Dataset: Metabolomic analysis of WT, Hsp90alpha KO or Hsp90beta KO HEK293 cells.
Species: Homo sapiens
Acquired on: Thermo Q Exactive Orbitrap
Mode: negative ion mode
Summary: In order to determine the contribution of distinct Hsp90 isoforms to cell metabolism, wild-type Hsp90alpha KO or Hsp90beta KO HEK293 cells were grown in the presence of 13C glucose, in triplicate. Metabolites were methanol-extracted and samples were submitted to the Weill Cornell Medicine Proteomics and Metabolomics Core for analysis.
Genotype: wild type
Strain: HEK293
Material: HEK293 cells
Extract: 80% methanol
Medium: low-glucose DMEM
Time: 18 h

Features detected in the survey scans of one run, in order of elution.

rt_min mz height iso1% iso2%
19.73 141.017 3.3e5 - -
19.73 134.036 3.1e4 - -
19.73 132.030 3.0e4 - -
19.78 83.025 2.6e5 - -
19.78 75.009 2.6e5 - -
19.78 85.004 8.1e4 - -
19.78 88.004 6.1e4 - -
19.78 89.024 5.2e4 - -
19.78 87.009 4.0e4 - -
19.78 74.025 3.7e4 - -
19.78 109.041 3.7e4 - -
19.78 78.959 3.6e4 - -
19.78 96.009 3.6e4 - -
19.78 95.025 3.4e4 - -
19.78 159.965 3.0e4 - -
19.80 128.035 1.3e5 - -
19.80 138.020 1.0e5 - -
19.92 181.947 4.7e4 - -
19.92 174.947 3.4e4 - -
19.94 145.963 3.7e5 - -
19.94 134.036 3.5e5 6 -
19.94 217.003 2.5e5 7 -
19.94 138.020 2.5e5 - -
19.94 164.047 1.4e5 - -
19.94 255.233 1.1e5 19 -
19.94 145.052 1.0e5 - -
19.94 150.031 1.0e5 - -
19.94 149.047 9.7e4 - -
19.94 168.989 9.5e4 - -
19.94 161.047 9.2e4 - -
19.94 146.036 8.7e4 - -
19.94 194.946 8.5e4 - -
19.94 151.051 8.0e4 - -
19.94 133.052 7.9e4 - -
19.94 175.062 7.9e4 - -
19.94 201.026 7.6e4 - -
19.94 283.264 7.1e4 - -
19.94 135.031 6.2e4 - -
19.94 168.041 6.0e4 - -
19.94 182.057 5.9e4 - -
19.94 234.976 5.5e4 - -
19.94 194.057 5.4e4 - -
19.94 162.067 5.4e4 - -
19.94 149.009 5.3e4 - -
19.94 157.052 5.1e4 - -
19.94 160.052 5.0e4 - -
19.94 136.015 5.0e4 - -
19.94 176.936 4.8e4 - -
19.94 205.073 4.5e4 - -
19.94 175.025 4.5e4 - -
19.94 173.047 4.5e4 - -
19.94 172.958 4.5e4 - -
19.94 208.073 4.1e4 - -
19.94 216.928 4.0e4 - -
19.94 128.961 3.9e4 - -
19.94 159.068 3.9e4 - -
19.94 162.031 3.9e4 - -
19.94 189.078 3.7e4 - -
19.94 320.062 3.7e4 - -
19.94 183.041 3.7e4 - -
19.94 242.080 3.6e4 - -
19.94 135.056 3.3e4 - -
19.94 143.036 3.3e4 - -
19.94 244.049 3.2e4 - -
19.94 306.077 3.1e4 - -
19.94 172.025 3.1e4 - -
19.94 174.992 3.1e4 - -
19.94 196.073 3.1e4 - -
19.94 231.979 2.9e4 - -
19.94 230.986 2.9e4 - -
19.94 192.078 2.9e4 - -
19.96 124.015 1.4e5 - -
19.98 91.030 3.1e5 - -
19.98 103.017 8.5e4 - -
19.98 121.028 6.2e4 - -
19.98 106.017 4.0e4 - -
20.05 116.025 2.3e5 - -
20.05 131.036 2.3e5 - -
20.05 130.041 1.4e5 - -
20.05 118.005 1.1e5 - -
20.05 132.020 9.7e4 - -
20.05 147.031 8.7e4 - -
20.05 149.036 4.9e4 - -
20.05 165.042 4.9e4 - -
20.05 141.020 4.5e4 - -
20.05 159.031 3.9e4 - -
20.05 138.043 3.6e4 - -
20.05 144.044 3.6e4 - -
20.05 130.028 3.5e4 - -
20.05 128.013 3.2e4 - -
20.05 155.036 3.0e4 - -
20.05 144.020 2.8e4 - -
20.05 198.052 2.7e4 - -
20.09 105.033 2.7e4 - -
20.12 102.010 4.4e4 - -
20.12 104.035 3.6e4 - -
20.14 145.025 4.4e4 - -
